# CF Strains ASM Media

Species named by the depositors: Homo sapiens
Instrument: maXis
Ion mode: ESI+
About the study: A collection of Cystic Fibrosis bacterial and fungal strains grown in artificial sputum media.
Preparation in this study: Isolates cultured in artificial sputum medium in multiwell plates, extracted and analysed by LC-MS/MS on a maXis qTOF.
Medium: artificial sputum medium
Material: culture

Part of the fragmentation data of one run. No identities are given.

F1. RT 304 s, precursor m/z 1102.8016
240.133 (10), 245.071 (7), 297.123 (15), 346.353 (9), 390.262 (8), 412.817 (8), 420.066 (9), 482.938 (7), 540.915 (25), 541.915 (10), 542.912 (17), 543.903 (11), 544.904 (11), 558.538 (11), 560.896 (29), 560.974 (8), 561.899 (16), 562.894 (100), 563.914 (15), 564.002 (9), 564.072 (8), 564.899 (54), 566.904 (11), 568.746 (10), 583.911 (7), 585.868 (7), 603.933 (10), 738.817 (9), 739.801 (7), 797.520 (12), 923.047 (8), 923.633 (7), 964.491 (9), 973.873 (6), 975.909 (7), 1064.985 (6)

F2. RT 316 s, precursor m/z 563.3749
130.996 (10), 155.030 (12), 159.051 (8), 208.068 (12), 209.064 (10), 244.875 (10), 252.881 (11), 287.077 (9), 298.815 (7), 298.976 (7), 299.131 (12), 300.132 (12), 312.890 (10), 338.189 (13), 345.244 (6), 379.007 (6), 384.803 (12), 384.838 (11), 388.199 (7), 401.184 (11), 407.820 (9), 410.986 (9), 415.860 (11), 416.943 (12), 429.922 (11), 430.965 (13), 437.211 (7), 444.863 (10), 464.975 (7), 470.836 (9), 471.190 (7), 483.187 (9), 485.252 (12), 490.142 (9), 517.093 (6), 563.375 (100)

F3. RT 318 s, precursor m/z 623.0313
84.055 (6), 125.989 (8), 168.006 (6), 248.981 (7), 285.949 (7), 292.915 (6), 292.951 (7), 309.948 (7), 329.962 (10), 331.952 (11), 333.953 (6), 351.961 (7), 353.953 (12), 359.162 (7), 373.965 (9), 393.969 (33), 395.965 (7), 413.974 (9), 415.977 (16), 416.030 (7), 416.952 (14), 455.985 (16), 457.978 (13), 475.997 (14), 477.988 (42), 478.989 (12), 494.004 (7), 496.009 (7), 528.588 (6), 540.007 (100), 541.009 (15), 542.010 (7), 558.014 (37), 559.024 (8), 602.015 (7), 623.033 (81)

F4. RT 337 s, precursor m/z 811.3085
109.103 (6), 131.001 (5), 191.024 (4), 195.112 (4), 216.040 (4), 237.859 (5), 244.897 (5), 336.903 (4), 347.049 (4), 364.869 (4), 366.203 (7), 385.271 (4), 401.180 (4), 409.166 (6), 410.160 (5), 420.820 (5), 425.135 (100), 425.277 (4), 426.141 (30), 427.139 (13), 430.936 (5), 453.948 (4), 456.735 (4), 476.070 (4), 507.026 (5), 515.363 (4), 524.925 (4), 628.969 (4), 644.024 (4), 645.993 (5), 685.050 (5), 700.011 (5), 711.369 (5), 723.915 (4), 736.145 (7), 789.122 (4)

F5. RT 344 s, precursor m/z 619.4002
125.989 (11), 168.996 (8), 171.945 (8), 172.979 (8), 188.012 (12), 227.990 (12), 270.935 (8), 274.935 (12), 287.951 (16), 290.916 (10), 310.931 (10), 331.956 (8), 350.943 (9), 351.956 (9), 353.957 (11), 371.969 (9), 391.976 (13), 393.971 (43), 396.950 (8), 413.977 (16), 414.954 (12), 415.974 (11), 416.947 (13), 433.983 (13), 453.994 (10), 455.983 (15), 457.975 (8), 463.758 (9), 475.994 (31), 476.985 (10), 477.985 (45), 478.084 (8), 540.005 (100), 541.006 (9), 558.017 (61), 619.396 (21)

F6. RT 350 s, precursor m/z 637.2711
83.081 (13), 98.104 (11), 109.105 (11), 123.117 (15), 125.096 (17), 127.110 (16), 137.132 (15), 139.111 (12), 145.048 (13), 156.015 (14), 184.010 (12), 188.017 (14), 202.050 (12), 237.221 (22), 255.143 (11), 281.834 (11), 295.101 (15), 311.255 (100), 311.299 (31), 312.264 (12), 313.266 (24), 368.993 (12), 398.770 (14), 409.172 (12), 418.003 (11), 435.823 (11), 436.903 (14), 453.188 (12), 453.258 (11), 453.990 (12), 490.992 (12), 496.748 (12), 499.867 (12), 501.210 (14), 634.394 (12), 635.346 (11)

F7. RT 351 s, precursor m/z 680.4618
110.069 (33), 119.087 (22), 138.905 (29), 164.933 (32), 211.124 (29), 223.053 (28), 241.209 (34), 241.298 (20), 259.127 (23), 278.935 (29), 299.035 (25), 300.156 (28), 320.702 (37), 338.002 (20), 339.198 (21), 369.952 (28), 370.987 (21), 387.025 (21), 389.257 (26), 407.130 (21), 426.988 (27), 459.863 (30), 463.091 (21), 492.067 (18), 493.934 (24), 507.066 (18), 526.510 (26), 528.981 (36), 554.248 (19), 574.068 (26), 584.973 (21), 597.929 (20), 622.031 (45), 657.110 (33), 659.308 (20), 680.464 (100)

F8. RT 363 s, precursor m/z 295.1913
105.069 (77), 110.084 (57), 111.041 (57), 113.108 (61), 133.062 (100), 133.118 (50), 157.099 (47), 211.176 (60), 212.090 (36), 226.190 (44), 228.964 (46), 249.158 (40), 250.245 (43), 268.262 (34), 277.231 (32), 279.282 (37)

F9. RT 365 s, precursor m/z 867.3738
157.022 (3), 200.117 (3), 252.113 (2), 295.095 (3), 344.945 (3), 384.051 (3), 409.673 (3), 416.083 (2), 437.187 (14), 437.273 (2), 438.195 (4), 452.678 (2), 453.167 (100), 454.171 (42), 454.687 (2), 455.168 (15), 455.225 (3), 455.317 (2), 456.169 (4), 456.743 (2), 456.943 (2), 644.019 (3), 682.959 (2), 701.073 (2), 751.089 (2)

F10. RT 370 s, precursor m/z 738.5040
130.960 (17), 155.068 (16), 184.078 (29), 200.967 (15), 246.096 (20), 277.142 (13), 288.916 (15), 299.293 (19), 311.270 (20), 321.247 (15), 325.225 (21), 327.293 (20), 335.212 (17), 360.048 (16), 388.850 (18), 389.120 (18), 415.220 (16), 426.147 (14), 437.194 (100), 437.252 (17), 437.976 (16), 438.199 (52), 439.194 (14), 480.970 (15), 496.225 (30), 496.242 (27), 497.241 (17), 551.135 (14), 552.083 (14), 582.208 (17), 643.989 (25), 661.934 (14), 675.004 (13), 679.163 (21), 735.449 (14), 738.502 (75)

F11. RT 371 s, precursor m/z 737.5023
60.005 (5), 86.094 (6), 104.106 (7), 115.037 (8), 117.091 (6), 118.091 (7), 141.102 (6), 164.008 (7), 169.030 (6), 175.135 (11), 184.075 (10), 225.085 (6), 234.179 (7), 244.894 (6), 258.114 (6), 271.204 (6), 291.011 (9), 306.276 (7), 322.256 (6), 333.700 (8), 397.264 (6), 420.278 (7), 437.194 (100), 438.199 (24), 439.197 (7), 478.296 (7), 511.130 (6), 524.374 (6), 621.216 (6), 636.921 (5), 645.018 (6), 645.367 (7), 676.777 (7), 699.396 (6), 734.544 (5), 737.500 (67)

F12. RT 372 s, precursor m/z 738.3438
173.136 (8), 180.070 (6), 184.072 (7), 185.076 (9), 189.013 (9), 247.079 (8), 250.963 (10), 281.140 (7), 285.137 (8), 299.933 (7), 311.262 (8), 324.144 (7), 359.023 (8), 374.232 (10), 409.158 (7), 414.896 (10), 419.423 (9), 437.195 (100), 437.315 (9), 438.200 (14), 439.218 (7), 474.254 (8), 496.240 (9), 551.504 (7), 571.081 (6), 587.043 (7), 609.157 (8), 619.107 (8), 631.744 (9), 633.014 (8), 644.012 (18), 650.122 (8), 675.743 (9), 677.082 (7), 734.555 (10), 736.803 (8)

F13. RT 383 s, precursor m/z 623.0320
105.982 (6), 125.991 (6), 227.927 (9), 247.933 (7), 247.953 (7), 248.981 (8), 265.944 (8), 274.938 (8), 289.950 (9), 290.012 (7), 290.933 (12), 309.959 (9), 331.956 (14), 333.952 (11), 351.965 (10), 352.946 (8), 353.958 (10), 354.943 (6), 373.964 (7), 393.972 (19), 413.977 (14), 415.972 (14), 455.989 (18), 475.989 (27), 477.987 (55), 478.965 (7), 485.878 (6), 493.997 (7), 496.005 (7), 540.005 (98), 540.077 (8), 541.009 (17), 557.824 (7), 558.020 (31), 559.017 (10), 623.031 (100)

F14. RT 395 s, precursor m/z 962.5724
184.077 (7), 186.135 (8), 216.055 (8), 269.211 (8), 288.683 (6), 294.277 (6), 313.279 (9), 316.335 (6), 325.225 (6), 325.274 (48), 325.329 (7), 326.279 (27), 327.287 (7), 405.241 (21), 406.252 (9), 445.228 (6), 448.282 (40), 449.284 (13), 449.365 (12), 450.298 (7), 466.292 (100), 467.297 (29), 468.200 (7), 468.290 (6), 468.335 (8), 469.698 (7), 488.279 (10), 495.597 (8), 496.338 (10), 498.267 (19), 510.250 (11), 513.227 (6), 519.265 (7), 561.238 (10), 566.208 (6), 622.996 (6)

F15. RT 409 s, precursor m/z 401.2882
96.090 (12), 98.980 (11), 115.958 (12), 125.967 (9), 130.070 (7), 141.026 (12), 162.023 (12), 184.066 (9), 202.111 (15), 206.974 (10), 219.171 (10), 228.125 (9), 234.888 (11), 246.935 (9), 246.988 (8), 259.928 (13), 277.135 (7), 279.715 (4), 280.254 (5), 283.284 (6), 296.209 (8), 296.288 (8), 311.218 (5), 336.929 (6), 339.213 (6), 340.228 (7), 342.181 (8), 349.229 (9), 359.305 (6), 399.181 (9), 401.291 (100)

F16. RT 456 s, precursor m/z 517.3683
111.114 (14), 125.096 (12), 184.139 (11), 188.025 (14), 210.048 (12), 215.094 (13), 247.157 (9), 257.115 (16), 281.203 (13), 317.173 (12), 319.038 (11), 323.828 (9), 356.353 (7), 362.326 (8), 362.992 (8), 368.352 (11), 424.891 (15), 429.154 (11), 433.205 (8), 440.375 (14), 517.372 (100)

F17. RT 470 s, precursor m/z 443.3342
85.060 (9), 102.090 (9), 112.011 (7), 121.112 (10), 123.044 (12), 142.940 (6), 150.127 (7), 162.960 (5), 184.064 (7), 185.044 (12), 230.123 (8), 258.990 (6), 272.833 (11), 283.272 (9), 284.268 (8), 291.147 (5), 315.197 (6), 324.060 (7), 340.326 (7), 341.327 (16), 381.329 (10), 396.325 (7), 399.223 (6), 400.237 (7), 423.434 (6), 429.324 (6), 437.518 (9), 440.407 (15), 441.310 (7), 443.335 (100)

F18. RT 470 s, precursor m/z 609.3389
104.106 (10), 133.112 (13), 184.073 (11), 219.142 (8), 239.268 (9), 244.151 (10), 264.259 (9), 281.203 (12), 299.176 (9), 309.135 (9), 312.261 (7), 313.221 (8), 317.216 (8), 321.247 (8), 323.270 (10), 338.225 (7), 339.308 (10), 341.270 (8), 343.123 (12), 353.204 (8), 356.293 (7), 359.192 (7), 382.152 (9), 391.217 (8), 425.393 (7), 467.364 (8), 468.363 (10), 469.374 (8), 478.306 (7), 483.497 (9), 491.168 (8), 495.269 (8), 503.077 (14), 525.266 (7), 526.337 (7), 609.339 (100)

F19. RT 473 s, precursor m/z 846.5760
87.044 (21), 111.112 (13), 133.985 (11), 145.084 (16), 183.119 (12), 184.073 (100), 191.030 (15), 204.087 (16), 204.127 (10), 261.170 (13), 272.105 (11), 315.293 (15), 349.252 (14), 361.218 (10), 366.051 (13), 386.115 (11), 453.305 (10), 529.951 (13), 539.318 (11), 566.359 (10), 574.382 (10), 588.286 (11), 614.545 (10), 661.597 (10), 664.811 (10), 666.638 (11), 667.372 (10), 676.828 (14), 679.442 (10), 693.981 (11), 703.539 (10), 749.004 (10), 808.005 (22), 842.520 (13), 843.530 (11), 846.584 (11)

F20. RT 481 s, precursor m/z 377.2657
80.947 (52), 123.119 (84), 125.123 (21), 170.089 (24), 182.083 (100), 183.089 (50), 195.120 (45), 213.061 (41), 233.197 (37), 302.195 (27), 311.307 (52), 346.305 (45), 360.335 (34), 368.352 (30), 375.324 (46), 375.359 (33)

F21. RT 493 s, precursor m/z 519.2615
123.099 (7), 124.116 (6), 184.072 (8), 224.102 (7), 224.239 (9), 245.034 (10), 251.041 (8), 266.183 (8), 270.311 (4), 283.271 (6), 295.976 (5), 305.814 (4), 307.110 (5), 308.105 (6), 331.083 (13), 333.286 (8), 360.350 (6), 361.184 (9), 363.170 (4), 363.214 (10), 364.368 (4), 381.181 (8), 391.323 (8), 420.258 (6), 433.333 (6), 453.334 (5), 467.349 (5), 469.258 (9), 473.410 (7), 482.279 (8), 485.983 (8), 517.351 (6), 517.387 (4), 517.441 (7), 519.259 (100)

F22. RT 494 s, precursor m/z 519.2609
124.834 (7), 151.076 (6), 153.071 (6), 217.154 (6), 231.044 (9), 240.959 (7), 251.050 (10), 252.056 (6), 252.088 (6), 254.286 (6), 256.182 (7), 264.263 (6), 279.785 (4), 307.106 (12), 309.121 (9), 313.217 (7), 315.162 (4), 321.079 (7), 343.153 (8), 363.173 (6), 364.187 (6), 373.171 (4), 381.224 (5), 385.201 (6), 404.299 (5), 419.244 (4), 420.225 (5), 421.240 (6), 425.256 (6), 474.544 (10), 475.696 (4), 486.149 (4), 503.312 (8), 507.004 (4), 513.947 (5), 519.261 (100)

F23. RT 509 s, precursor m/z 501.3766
100.073 (16), 124.936 (14), 148.124 (7), 149.959 (11), 233.063 (8), 254.226 (12), 257.080 (11), 282.308 (9), 297.202 (9), 300.918 (10), 304.109 (12), 325.286 (11), 343.307 (11), 346.353 (11), 361.241 (11), 369.222 (9), 392.988 (8), 400.233 (11), 412.268 (5), 421.183 (8), 434.530 (6), 435.384 (7), 440.434 (13), 443.191 (7), 463.194 (7), 498.287 (10), 499.343 (7), 501.377 (100)

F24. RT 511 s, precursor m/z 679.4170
86.094 (4), 116.095 (3), 124.994 (3), 184.070 (7), 185.989 (3), 201.088 (4), 265.265 (4), 289.176 (3), 300.122 (3), 307.108 (3), 323.188 (3), 324.185 (3), 332.869 (3), 348.903 (3), 349.269 (4), 350.270 (3), 351.756 (3), 353.256 (7), 383.218 (3), 417.189 (3), 440.212 (5), 495.264 (10), 496.269 (5), 499.730 (3), 538.529 (4), 551.328 (20), 552.329 (6), 553.339 (4), 607.383 (17), 607.453 (3), 608.391 (4), 658.660 (3), 663.446 (12), 664.453 (6), 677.406 (4), 679.416 (100)

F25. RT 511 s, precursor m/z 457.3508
130.067 (12), 141.101 (8), 146.053 (9), 157.106 (9), 158.025 (7), 168.083 (13), 184.072 (6), 186.076 (10), 189.076 (18), 191.038 (11), 202.144 (10), 227.096 (8), 240.031 (5), 240.237 (7), 245.149 (9), 269.129 (7), 270.294 (9), 295.224 (7), 311.296 (7), 331.206 (7), 342.273 (11), 353.227 (11), 382.343 (8), 383.349 (11), 392.330 (6), 392.842 (8), 396.107 (9), 408.314 (9), 408.768 (7), 419.276 (8), 438.341 (7), 445.865 (9), 450.254 (7), 455.334 (8), 455.368 (8), 457.351 (100)

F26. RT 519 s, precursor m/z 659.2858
126.054 (10), 144.059 (8), 181.165 (10), 184.076 (8), 209.099 (13), 250.245 (8), 263.082 (12), 264.265 (23), 265.259 (9), 294.242 (11), 311.149 (9), 311.299 (10), 347.230 (9), 350.286 (10), 353.339 (11), 378.010 (13), 383.135 (11), 386.150 (10), 391.146 (10), 391.182 (10), 392.181 (9), 420.307 (9), 465.417 (8), 495.264 (38), 517.288 (11), 551.326 (22), 569.989 (8), 579.161 (12), 582.239 (11), 583.256 (15), 607.381 (10), 608.431 (9), 622.366 (10), 639.289 (8), 639.324 (8), 659.286 (100)

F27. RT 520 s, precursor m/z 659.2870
111.121 (10), 129.051 (7), 136.061 (8), 140.069 (7), 147.122 (9), 161.134 (6), 184.075 (14), 204.090 (7), 239.037 (7), 241.110 (7), 242.870 (7), 260.040 (8), 340.367 (9), 349.185 (8), 349.304 (7), 391.162 (6), 392.165 (6), 439.196 (13), 446.294 (7), 460.200 (6), 467.267 (9), 495.263 (56), 495.317 (11), 521.424 (7), 526.182 (12), 527.193 (6), 551.328 (20), 552.321 (7), 578.625 (9), 583.242 (11), 598.596 (6), 607.391 (20), 607.485 (6), 639.297 (13), 657.528 (9), 659.287 (100)

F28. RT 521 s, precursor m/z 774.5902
71.052 (16), 133.082 (11), 184.073 (100), 186.078 (9), 195.004 (10), 209.136 (12), 219.170 (32), 256.956 (11), 263.146 (10), 264.276 (9), 265.260 (10), 283.281 (9), 299.300 (10), 305.206 (10), 307.272 (12), 317.241 (9), 355.225 (11), 366.124 (12), 504.322 (10), 548.223 (11), 574.563 (9), 577.564 (11), 592.566 (11), 605.556 (13), 607.338 (11), 617.061 (11), 628.979 (12), 632.654 (11), 643.066 (12), 659.273 (16), 679.686 (9), 700.305 (9), 712.582 (11), 752.403 (10), 759.568 (9), 774.581 (41)

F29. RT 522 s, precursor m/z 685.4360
113.127 (9), 146.980 (7), 174.013 (5), 177.111 (7), 184.074 (6), 221.183 (5), 247.189 (7), 249.140 (5), 270.988 (5), 286.236 (5), 292.237 (5), 319.262 (7), 332.742 (5), 351.294 (5), 354.289 (5), 439.229 (5), 440.196 (5), 495.256 (10), 496.267 (6), 497.285 (7), 500.072 (5), 500.135 (6), 529.301 (8), 538.059 (5), 548.469 (10), 553.336 (6), 571.437 (5), 581.177 (6), 598.421 (7), 609.395 (11), 610.433 (6), 631.614 (6), 638.321 (6), 643.293 (8), 648.304 (6), 685.433 (100)

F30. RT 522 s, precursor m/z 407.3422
58.057 (7), 109.101 (9), 125.003 (10), 145.048 (9), 161.136 (7), 184.071 (15), 195.118 (7), 223.225 (6), 237.142 (6), 240.981 (8), 256.157 (8), 264.230 (9), 264.270 (20), 265.269 (6), 266.273 (11), 277.218 (6), 306.249 (6), 313.150 (5), 313.200 (10), 331.214 (6), 331.254 (6), 351.302 (8), 359.162 (6), 363.364 (6), 367.342 (7), 367.654 (11), 369.391 (6), 383.249 (7), 390.282 (5), 399.112 (6), 405.180 (7), 405.287 (5), 405.340 (7), 407.344 (100)

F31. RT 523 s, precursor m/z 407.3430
95.059 (6), 95.084 (9), 125.001 (7), 140.988 (4), 148.083 (5), 149.125 (5), 166.071 (6), 169.097 (3), 182.089 (7), 182.093 (6), 183.038 (3), 184.072 (18), 195.093 (4), 196.094 (4), 196.152 (6), 207.134 (4), 208.094 (4), 223.103 (5), 224.108 (6), 244.126 (3), 251.151 (6), 263.140 (5), 264.268 (11), 265.272 (4), 328.135 (6), 332.971 (5), 337.316 (4), 339.048 (3), 349.174 (3), 366.253 (3), 372.971 (5), 387.381 (4), 393.209 (5), 405.301 (5), 407.341 (100)

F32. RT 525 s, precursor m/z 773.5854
60.048 (12), 87.042 (15), 119.909 (15), 169.154 (13), 172.096 (10), 184.073 (100), 185.076 (16), 195.007 (14), 207.930 (21), 219.174 (12), 235.150 (14), 254.258 (13), 264.271 (17), 267.273 (13), 268.096 (11), 300.267 (14), 314.795 (10), 338.167 (10), 341.299 (15), 359.098 (10), 404.931 (10), 411.260 (10), 491.349 (12), 495.345 (11), 518.265 (10), 528.474 (12), 557.350 (10), 584.440 (10), 630.548 (14), 632.639 (12), 633.590 (16), 633.699 (11), 675.608 (12), 712.680 (12), 770.609 (14), 773.586 (25)

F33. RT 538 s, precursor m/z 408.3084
81.035 (64), 85.097 (65), 94.022 (96), 98.102 (66), 121.104 (79), 127.020 (55), 136.079 (80), 150.088 (60), 164.102 (57), 178.120 (51), 180.094 (65), 182.116 (47), 183.091 (50), 183.121 (64), 184.081 (51), 192.139 (100), 195.094 (79), 198.181 (52), 221.012 (46), 221.175 (80), 240.154 (59), 248.161 (52), 250.178 (76), 264.263 (61), 264.305 (59), 266.174 (53), 283.257 (53), 284.270 (64), 297.178 (52), 311.127 (49), 342.178 (52), 345.310 (50), 348.279 (46), 382.343 (56), 405.651 (50), 406.204 (61)

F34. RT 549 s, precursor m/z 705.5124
117.087 (18), 123.042 (15), 135.117 (19), 149.096 (14), 151.100 (22), 164.931 (15), 177.084 (16), 184.073 (100), 220.147 (20), 233.115 (18), 247.165 (22), 255.985 (19), 264.276 (15), 309.212 (21), 325.275 (16), 335.962 (17), 347.175 (18), 392.653 (15), 395.404 (20), 485.011 (19), 495.267 (15), 525.002 (14), 535.433 (17), 551.321 (20), 552.330 (16), 563.498 (26), 563.534 (24), 564.508 (20), 619.241 (15), 651.603 (17), 664.555 (17), 665.001 (16), 702.501 (17), 703.456 (32), 703.618 (15), 705.511 (68)

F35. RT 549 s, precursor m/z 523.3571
133.082 (13), 189.098 (11), 212.093 (9), 213.134 (11), 225.139 (9), 258.069 (12), 259.057 (13), 282.275 (12), 296.312 (8), 309.122 (13), 315.801 (10), 341.321 (10), 341.828 (10), 348.242 (8), 349.152 (14), 381.294 (12), 381.338 (14), 404.247 (9), 421.412 (8), 425.186 (10), 425.398 (17), 426.189 (17), 427.177 (11), 479.337 (10), 481.247 (100), 481.376 (11), 482.251 (35), 482.307 (15), 483.254 (33), 484.276 (8), 485.191 (13), 502.716 (9), 520.307 (9), 521.328 (12), 521.409 (12), 523.358 (32)

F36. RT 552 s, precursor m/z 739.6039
111.077 (8), 123.112 (9), 124.996 (7), 131.094 (10), 147.117 (9), 164.005 (14), 165.966 (9), 184.074 (59), 185.079 (13), 186.077 (11), 186.133 (8), 204.090 (8), 277.228 (7), 280.264 (7), 309.300 (8), 366.972 (7), 379.267 (7), 381.298 (100), 381.377 (9), 382.299 (21), 382.731 (8), 385.235 (21), 419.268 (8), 442.355 (8), 445.421 (9), 480.199 (7), 549.489 (8), 559.495 (16), 599.502 (11), 600.514 (7), 602.317 (8), 603.522 (9), 682.484 (13), 683.482 (8), 694.913 (9), 737.449 (13)

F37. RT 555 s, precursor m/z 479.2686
95.086 (10), 123.132 (12), 142.935 (11), 163.144 (13), 165.089 (9), 165.161 (12), 179.068 (12), 180.946 (11), 184.073 (11), 190.989 (12), 193.016 (10), 193.121 (17), 195.132 (14), 201.071 (9), 227.978 (14), 235.162 (13), 245.136 (11), 252.890 (12), 253.045 (12), 255.102 (8), 259.163 (13), 320.186 (12), 335.795 (11), 336.353 (8), 347.141 (8), 354.315 (8), 403.209 (9), 404.200 (10), 409.154 (8), 413.048 (11), 417.236 (9), 419.272 (12), 429.226 (8), 461.369 (9), 477.324 (8), 479.267 (100)

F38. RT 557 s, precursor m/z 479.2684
93.069 (13), 107.086 (10), 109.101 (13), 132.045 (9), 184.069 (11), 206.154 (10), 209.128 (7), 224.141 (9), 228.128 (12), 246.149 (9), 267.150 (8), 281.237 (8), 289.261 (8), 294.313 (6), 297.082 (9), 347.156 (8), 355.154 (6), 378.346 (13), 395.202 (8), 406.397 (6), 409.006 (7), 422.216 (8), 424.867 (10), 425.175 (7), 427.740 (4), 477.350 (8), 479.271 (100)

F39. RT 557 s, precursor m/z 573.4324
94.063 (15), 117.070 (13), 120.960 (12), 153.052 (10), 168.981 (13), 176.989 (13), 184.083 (10), 195.007 (13), 209.119 (15), 277.181 (9), 341.160 (13), 385.225 (9), 403.129 (8), 403.225 (10), 407.347 (13), 411.387 (12), 419.321 (10), 423.029 (12), 431.329 (15), 442.334 (9), 446.185 (14), 460.016 (9), 471.121 (10), 477.289 (10), 499.348 (10), 507.367 (10), 513.321 (10), 513.465 (10), 527.364 (13), 531.341 (12), 532.357 (12), 533.350 (9), 570.596 (8), 571.304 (8), 571.394 (9), 573.432 (100)

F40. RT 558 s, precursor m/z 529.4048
95.099 (12), 99.055 (8), 111.965 (12), 123.112 (7), 125.136 (13), 157.117 (7), 161.010 (10), 182.127 (8), 183.064 (9), 184.074 (5), 205.108 (7), 212.925 (7), 233.112 (10), 271.148 (7), 277.178 (11), 282.028 (11), 282.281 (7), 283.263 (8), 311.299 (7), 324.139 (7), 357.225 (7), 371.238 (6), 373.167 (8), 385.233 (5), 393.304 (6), 419.305 (9), 421.253 (8), 429.114 (6), 445.274 (7), 449.078 (7), 469.297 (7), 504.375 (10), 527.359 (9), 527.401 (7), 527.505 (6), 529.406 (100)
